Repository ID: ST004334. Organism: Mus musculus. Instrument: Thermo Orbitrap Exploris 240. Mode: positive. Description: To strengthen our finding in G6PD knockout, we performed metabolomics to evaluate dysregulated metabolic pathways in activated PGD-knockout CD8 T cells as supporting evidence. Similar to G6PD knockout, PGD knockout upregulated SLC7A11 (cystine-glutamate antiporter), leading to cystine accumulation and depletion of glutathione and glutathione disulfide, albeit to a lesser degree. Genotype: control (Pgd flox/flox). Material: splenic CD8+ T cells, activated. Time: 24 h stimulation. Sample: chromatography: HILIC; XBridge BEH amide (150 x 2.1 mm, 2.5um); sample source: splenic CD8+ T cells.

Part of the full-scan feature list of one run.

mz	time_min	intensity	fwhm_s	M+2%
257.179	14.07	1.1e5	24	-
470.261	14.07	8.2e4	9	-
219.899	14.07	8.1e4	28	-
388.035	14.07	6.1e4	15	-
364.064	14.07	5.8e4	16	-
191.164	14.07	5.3e4	21	-
529.054	14.07	5.2e4	8	-
172.097	14.07	3.9e4	26	-
395.195	14.07	3.8e4	32	-
196.918	14.07	3.7e4	21	-
349.001	14.09	1.4e5	16	-
226.122	14.09	9.4e4	51	-
406.111	14.09	6.8e4	12	-
308.185	14.09	3.8e4	66	-
274.106	14.09	3.6e4	22	-
340.028	14.12	1.8e5	16	-
212.149	14.12	1.6e5	24	-
196.154	14.12	1.5e5	25	-
177.112	14.12	1.3e5	26	-
300.169	14.12	1.2e5	25	-
363.999	14.12	8.1e4	17	-
221.897	14.12	7.7e4	24	-
241.184	14.12	7.5e4	21	-
210.899	14.12	4.4e4	21	-
212.897	14.12	4.2e4	21	-
315.152	14.14	3.3e5	9	-
337.142	14.14	1.0e5	44	-
186.008	14.14	6.1e4	34	-
193.144	14.14	5.1e4	26	-
302.165	14.14	4.6e4	21	-
233.915	14.17	4.0e5	44	-
235.913	14.17	3.7e5	41	-
382.200	14.17	1.4e5	18	-
237.911	14.17	8.3e4	25	-
436.342	14.17	7.0e4	26	-
250.941	14.17	6.6e4	57	-
252.939	14.17	5.7e4	55	-
247.140	14.17	3.9e4	10	-
146.980	14.19	5.3e5	41	-
121.966	14.19	2.5e5	22	-
123.964	14.19	1.1e5	20	-
295.150	14.19	9.5e4	24	25
167.154	14.19	8.5e4	22	-
624.236	14.19	6.0e4	45	-
156.102	14.19	6.0e4	9	-
266.105	14.19	4.7e4	24	-
338.163	14.19	4.1e4	27	-
239.142	14.19	3.6e4	26	-
132.102	14.21	6.9e5	43	-
184.076	14.21	3.4e5	6	-
171.149	14.21	3.1e5	292	-
139.123	14.21	2.4e5	21	-
149.013	14.21	1.0e5	27	-
123.055	14.21	1.0e5	6	-
288.253	14.21	8.1e4	54	-
409.200	14.21	7.0e4	26	-
186.160	14.21	4.6e4	25	-
199.169	14.21	4.5e4	167	-
198.943	14.21	4.2e4	14	-
200.998	14.24	1.3e5	20	-
304.124	14.24	1.2e5	14	-
176.961	14.24	7.2e4	20	-
993.505	14.24	6.6e4	10	-
240.990	14.24	5.9e4	19	-
311.163	14.24	5.2e4	19	-
223.045	14.27	8.1e4	19	-
993.706	14.27	7.2e4	8	-
142.948	14.27	6.9e4	17	-
286.113	14.27	6.4e4	14	-
993.906	14.27	4.4e4	6	-
993.305	14.27	4.4e4	8	-
195.128	14.27	4.2e4	29	-
130.966	14.29	9.1e4	48	-
122.081	14.35	1.1e5	23	-
156.077	14.38	1.9e5	11	-
157.083	14.38	1.1e5	26	-
170.092	14.38	7.2e4	23	-
158.922	14.38	7.1e4	10	-
177.123	14.38	4.0e4	16	-
164.128	14.41	1.3e5	52	-
131.118	14.41	1.2e5	45	-
294.854	14.41	4.2e4	10	-
232.140	14.41	4.1e4	8	-
174.160	14.45	1.1e5	42	-
315.152	14.45	7.1e4	12	-
375.098	14.45	4.8e4	15	-
337.171	14.45	3.9e4	10	-
310.829	14.48	6.1e4	41	-
136.940	14.51	4.0e5	6	-
162.009	14.51	9.8e4	47	-
522.202	14.55	4.1e4	9	-
174.896	14.58	7.4e5	11	-
173.058	14.58	3.4e5	36	5
202.078	14.66	6.1e5	12	-
222.029	14.68	2.3e5	40	-
202.155	14.75	1.7e5	29	-
176.870	14.75	1.4e5	16	-
233.071	14.75	4.0e4	26	-
545.959	14.75	3.6e4	38	-
409.183	14.77	2.1e5	41	-
348.784	14.77	5.3e4	39	-
277.113	14.77	3.7e4	38	-
164.143	14.80	5.4e4	92	-
367.155	14.80	4.9e4	35	-
390.718	14.80	4.2e4	34	-
388.720	14.82	9.8e4	34	-
184.180	14.82	6.6e4	55	-
233.086	14.82	4.3e4	38	-
322.134	14.84	2.5e5	38	-
840.611	14.84	7.1e4	21	-
550.676	14.84	6.6e4	30	-
176.869	14.84	6.5e4	18	-
308.772	14.84	6.5e4	32	-
612.677	14.84	6.1e4	24	-
365.157	14.86	7.5e5	41	2
250.808	14.86	5.1e5	30	-
323.129	14.86	1.3e5	36	-
838.613	14.86	9.7e4	24	-
312.808	14.86	6.7e4	25	-
778.611	14.86	6.2e4	24	-
259.985	14.86	4.7e4	31	-
352.762	14.86	4.2e4	25	-
812.589	14.86	3.9e4	24	-
676.657	14.88	2.4e5	24	59
306.774	14.88	1.6e5	33	-
776.613	14.88	9.7e4	23	-
453.209	14.88	6.9e4	40	-
538.744	14.88	6.5e4	22	-
516.698	14.88	6.2e4	28	-
452.699	14.88	3.9e4	30	-
476.744	14.91	4.4e5	24	43
414.744	14.91	3.8e5	26	45
274.852	14.91	1.8e5	21	-
370.754	14.91	1.7e5	31	-
136.937	14.91	7.7e4	18	-
318.784	14.91	7.4e4	25	-
450.720	14.91	7.0e4	25	-
338.832	14.91	6.8e4	23	-
876.569	14.91	6.2e4	24	-
712.633	14.91	5.2e4	27	-
276.850	14.91	5.1e4	22	-
137.935	14.91	4.4e4	25	-
552.674	14.91	3.9e4	30	-
480.740	14.91	3.7e4	24	-
399.144	14.93	2.6e5	14	10
638.701	14.93	2.4e5	25	-
252.806	14.93	1.3e5	28	-
350.764	14.93	1.1e5	25	-
334.892	14.93	1.0e5	22	-
374.808	14.93	7.1e4	19	-
336.053	14.93	5.4e4	13	-
740.655	14.93	5.3e4	21	-
233.085	14.93	4.0e4	36	-
140.936	14.93	4.0e4	29	-
650.633	14.93	3.9e4	26	-
410.187	14.93	3.8e4	37	-
276.832	14.95	7.1e5	23	29
376.788	14.95	6.1e5	25	-
180.871	14.95	2.8e5	24	-
214.850	14.95	2.7e5	28	-
576.700	14.95	2.5e5	24	52
378.786	14.95	2.2e5	25	-
330.819	14.95	1.6e5	21	-
514.700	14.95	1.5e5	27	-
640.699	14.95	1.3e5	24	-
192.906	14.95	9.1e4	22	-
738.657	14.95	7.9e4	21	-
372.752	14.95	7.0e4	29	-
332.817	14.95	5.7e4	21	-
474.765	14.95	5.6e4	22	-
878.567	14.95	5.5e4	21	-
614.656	14.95	5.4e4	23	-
438.788	14.95	3.9e4	22	-
292.882	14.97	8.8e4	22	-
412.764	14.97	7.8e4	25	-
227.660	14.97	4.9e4	19	-
233.072	14.97	3.7e4	8	-
127.123	14.99	7.1e4	28	-
167.154	14.99	5.9e4	25	-
201.089	14.99	5.5e4	33	-
236.838	14.99	5.0e4	25	-
176.892	14.99	4.8e4	21	-
176.882	15.03	6.5e4	17	-
760.639	15.03	5.2e4	10	-
762.637	15.03	3.8e4	7	-
360.814	15.05	1.6e5	8	-
460.770	15.05	1.6e5	8	-
660.683	15.05	1.3e5	7	-
622.727	15.05	1.2e5	8	-
560.726	15.05	1.1e5	7	-
260.857	15.05	7.7e4	7	-
662.681	15.05	5.8e4	8	-
624.725	15.05	5.4e4	8	-
462.768	15.05	5.2e4	8	-
362.812	15.05	4.6e4	8	-
398.770	15.07	2.7e5	8	-
354.780	15.07	1.4e5	8	-
290.800	15.07	9.7e4	9	-
400.768	15.07	9.3e4	8	-
498.726	15.07	8.3e4	9	-
644.709	15.07	7.9e4	7	-
396.790	15.07	6.5e4	9	-
444.796	15.07	6.1e4	8	-
544.752	15.07	5.4e4	7	-
136.944	15.07	4.9e4	15	-
236.832	15.07	4.5e4	9	-
744.665	15.07	4.0e4	6	-
436.725	15.07	3.8e4	8	-
356.778	15.07	3.8e4	9	-
218.866	15.09	3.1e5	9	-
234.834	15.09	2.6e5	8	-
314.845	15.09	1.8e5	9	-
482.752	15.09	8.4e4	7	-
136.944	15.09	7.8e4	9	-
606.753	15.09	6.6e4	7	-
316.843	15.09	4.9e4	8	-
372.746	15.09	4.9e4	7	-
196.878	15.11	6.9e5	9	-
382.796	15.11	3.4e5	7	-
338.806	15.11	2.0e5	8	-
258.878	15.11	1.2e5	9	-
380.816	15.11	1.2e5	9	-
274.826	15.11	1.1e5	8	-
318.918	15.11	1.1e5	9	-
276.908	15.11	8.2e4	10	-
384.794	15.11	8.2e4	7	-
344.840	15.11	8.1e4	9	-
420.752	15.11	7.6e4	7	-
198.876	15.11	7.3e4	10	-
356.772	15.11	5.8e4	7	-
628.735	15.11	5.2e4	7	-
164.897	15.11	4.7e4	11	-
340.804	15.11	4.3e4	7	-
366.822	15.12	2.8e5	6	-
202.892	15.12	2.1e5	8	-
158.922	15.12	1.7e5	12	-
404.777	15.12	1.4e5	7	-
466.778	15.12	8.7e4	6	-
590.779	15.12	6.1e4	5	-
300.869	15.12	5.9e4	8	-
368.820	15.12	5.5e4	8	-
612.761	15.12	4.3e4	5	-
342.879	15.12	3.7e4	8	-
322.832	15.14	4.4e5	7	-
298.871	15.14	3.2e5	8	-
324.830	15.14	7.1e4	7	-
340.798	15.14	6.5e4	7	-
450.804	15.14	6.4e4	7	-
328.866	15.14	5.9e4	10	-
574.805	15.14	4.8e4	7	-
488.760	15.14	4.8e4	6	-
144.930	15.14	4.6e4	6	-
406.775	15.14	3.8e4	6	-
388.804	15.16	3.0e5	6	-
364.842	15.16	2.4e5	8	-
242.904	15.16	1.7e5	10	-
258.852	15.16	1.6e5	8	-
160.898	15.16	1.1e5	8	-
428.796	15.16	1.1e5	6	-
390.802	15.16	5.7e4	7	-
278.881	15.16	4.3e4	9	-
444.770	15.16	4.2e4	5	-
510.742	15.16	4.0e4	6	-
366.840	15.16	4.0e4	8	-
350.848	15.18	3.7e5	9	-
308.856	15.18	9.1e4	7	-
494.768	15.18	7.0e4	7	-
374.828	15.18	6.2e4	8	-
472.786	15.18	6.1e4	7	-
404.835	15.18	4.7e4	8	-
324.908	15.19	7.0e5	12	11
348.869	15.19	5.2e5	11	-
372.830	15.19	5.1e5	8	-
202.886	15.19	3.0e5	9	-
179.035	15.19	2.0e5	5	-
412.822	15.19	1.7e5	7	-
224.912	15.19	1.1e5	10	-
284.895	15.19	8.8e4	10	-
470.807	15.19	7.4e4	9	-
364.817	15.19	4.2e4	6	-
352.846	15.19	4.0e4	8	-
382.949	15.21	5.0e5	13	-
364.900	15.21	2.8e5	9	-
242.878	15.21	2.2e5	10	-
186.918	15.21	1.2e5	11	-
388.861	15.21	1.2e5	9	-
478.794	15.21	1.1e5	8	-
456.812	15.21	8.5e4	8	-
434.830	15.21	6.5e4	9	-
350.867	15.21	6.2e4	9	-
186.987	15.21	4.9e4	4	-
220.896	15.21	4.5e4	11	-
202.964	15.21	4.1e4	8	-
518.812	15.21	3.9e4	7	-
334.874	15.23	5.9e5	12	-
406.911	15.23	4.2e5	18	14
430.872	15.23	3.0e5	12	-
454.833	15.23	1.8e5	13	-
446.903	15.23	1.3e5	11	-
282.871	15.23	1.1e5	11	-
448.825	15.23	7.2e4	10	-
536.836	15.23	7.1e4	10	-
384.947	15.23	6.4e4	11	-
494.826	15.23	5.0e4	7	-
432.869	15.23	4.0e4	6	-
358.854	15.23	3.9e4	11	-
552.810	15.23	3.8e4	8	-
422.942	15.23	3.7e4	8	-
356.856	15.24	7.2e5	9	-
396.848	15.24	2.8e5	9	-
462.820	15.24	1.5e5	11	-
144.931	15.24	1.0e5	11	-
470.864	15.24	8.8e4	8	-
348.843	15.24	5.2e4	7	-
552.868	15.24	5.2e4	7	-
144.932	15.24	4.8e4	7	-
501.808	15.24	4.5e4	5	-
415.893	15.24	4.4e4	7	-
438.859	15.26	3.4e5	11	-
372.887	15.26	2.7e5	10	-
512.875	15.26	1.6e5	18	-
478.852	15.26	1.0e5	8	-
528.906	15.26	6.9e4	9	-
524.821	15.26	5.8e4	8	-
375.098	15.26	4.8e4	4	-
486.839	15.26	4.8e4	9	-
542.857	15.26	4.7e4	6	-
333.890	15.26	4.3e4	7	-
226.931	15.27	5.3e5	13	-
454.891	15.27	2.8e5	11	-
380.875	15.27	2.6e5	13	-
440.838	15.27	1.5e5	10	-
432.851	15.27	1.5e5	11	-
262.907	15.27	1.0e5	14	-
312.892	15.27	9.1e4	12	-
267.918	15.27	7.5e4	9	-
502.839	15.27	7.3e4	10	-
284.983	15.27	7.2e4	10	-
284.981	15.27	6.7e4	7	-
324.882	15.27	5.7e4	10	-
349.922	15.27	5.6e4	8	-
429.847	15.27	4.8e4	6	-
234.926	15.27	4.5e4	5	-
234.924	15.27	4.5e4	6	-
243.957	15.27	3.9e4	8	-
416.877	15.29	3.0e5	12	-
160.959	15.29	2.2e5	17	-
493.821	15.29	6.9e4	5	-
122.964	15.29	6.5e4	15	-
332.869	15.29	5.8e4	7	-
367.971	15.29	4.7e4	7	-
496.901	15.31	6.0e5	16	-
430.929	15.31	4.8e5	15	-
520.862	15.31	2.1e5	14	-
268.922	15.31	1.5e5	14	-
418.857	15.31	1.3e5	10	-
474.843	15.31	1.0e5	7	-
508.882	15.31	9.9e4	10	-
408.890	15.31	9.3e4	14	-
391.932	15.31	8.0e4	9	-
429.240	15.31	7.6e4	9	-
392.916	15.32	4.0e5	13	-
536.894	15.32	1.8e5	13	-
498.881	15.32	1.3e5	11	-
476.899	15.32	1.1e5	9	-
462.862	15.32	9.9e4	6	-
485.834	15.32	9.8e4	8	-
394.895	15.32	7.7e4	5	-
206.055	15.32	7.1e4	17	-
309.929	15.32	6.7e4	10	-
478.878	15.32	6.3e4	4	-
512.933	15.34	3.6e5	16	-
446.846	15.34	3.3e5	19	-
424.865	15.34	3.3e5	15	-
486.865	15.34	2.0e5	15	-
594.936	15.34	1.7e5	16	-
406.968	15.34	1.6e5	16	-
602.866	15.34	1.6e5	15	-
461.873	15.34	1.3e5	7	-
462.878	15.34	1.1e5	12	-
570.849	15.34	1.0e5	7	-
566.847	15.34	9.4e4	8	-
435.855	15.34	9.2e4	9	-
421.861	15.34	9.1e4	7	-
514.855	15.34	8.5e4	8	-
580.884	15.34	8.4e4	7	-
664.866	15.34	6.5e4	7	-
578.905	15.35	4.5e5	16	-
402.883	15.35	3.5e5	15	-
474.920	15.35	2.5e5	16	-
380.900	15.35	1.9e5	16	-
558.902	15.35	1.5e5	12	-
532.962	15.35	1.2e5	11	-
484.921	15.35	1.2e5	10	-
235.921	15.35	1.1e5	13	-
460.883	15.35	9.8e4	9	-
567.837	15.35	8.8e4	5	-
473.853	15.35	8.8e4	8	-
420.871	15.35	8.2e4	6	-
560.881	15.35	6.9e4	5	-
